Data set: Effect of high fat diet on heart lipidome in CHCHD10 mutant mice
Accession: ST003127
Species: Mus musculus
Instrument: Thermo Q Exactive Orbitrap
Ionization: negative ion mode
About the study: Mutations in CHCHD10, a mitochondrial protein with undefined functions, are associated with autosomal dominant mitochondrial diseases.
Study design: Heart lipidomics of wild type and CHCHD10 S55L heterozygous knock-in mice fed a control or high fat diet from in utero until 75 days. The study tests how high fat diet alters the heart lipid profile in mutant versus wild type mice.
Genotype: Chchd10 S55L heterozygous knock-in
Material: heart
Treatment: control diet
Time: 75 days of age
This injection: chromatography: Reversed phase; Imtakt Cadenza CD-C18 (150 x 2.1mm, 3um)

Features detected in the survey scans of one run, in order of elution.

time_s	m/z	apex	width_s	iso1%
955	998.4900	2.4e5	15	-
955	1048.5053	1.3e5	12	-
955	1003.5203	1.2e5	7	-
955	1002.5075	1.1e5	15	-
955	1566.9608	9.9e4	6	-
955	766.5380	9.3e4	16	-
957	847.5337	5.1e5	15	-
957	796.5138	1.5e5	12	-
957	982.5268	1.5e5	12	-
957	1055.5373	1.3e5	15	75
957	767.5416	7.6e4	13	-
959	720.4968	1.5e5	8	31
959	1000.4915	1.2e5	17	-
959	991.6382	1.1e5	13	-
960	791.5412	5.2e5	12	53
960	980.5168	4.2e5	18	51
960	848.5378	2.3e5	15	-
960	212.5197	1.1e5	9	-
961	212.6426	4.2e5	13	-
961	934.5226	3.6e5	20	-
961	902.5303	3.4e5	16	40
961	849.9027	2.2e5	12	-
961	964.5398	1.9e5	12	65
961	733.5027	1.8e5	14	-
961	760.4925	1.7e5	10	-
961	212.8934	1.7e5	14	-
961	1568.0655	1.3e5	18	90
961	834.5651	1.3e5	10	-
961	212.7680	1.3e5	13	-
961	852.2072	5.4e4	12	-
964	808.5355	5.1e5	13	49
964	814.5604	4.7e5	13	-
964	999.4932	1.3e5	17	-
964	797.5341	1.1e5	14	-
964	873.5495	1.0e5	10	-
965	996.4926	8.9e4	14	-
966	813.5266	1.6e5	20	-
966	233.1542	1.2e5	20	-
966	928.5256	1.1e5	9	-
966	690.0047	1.1e5	39	-
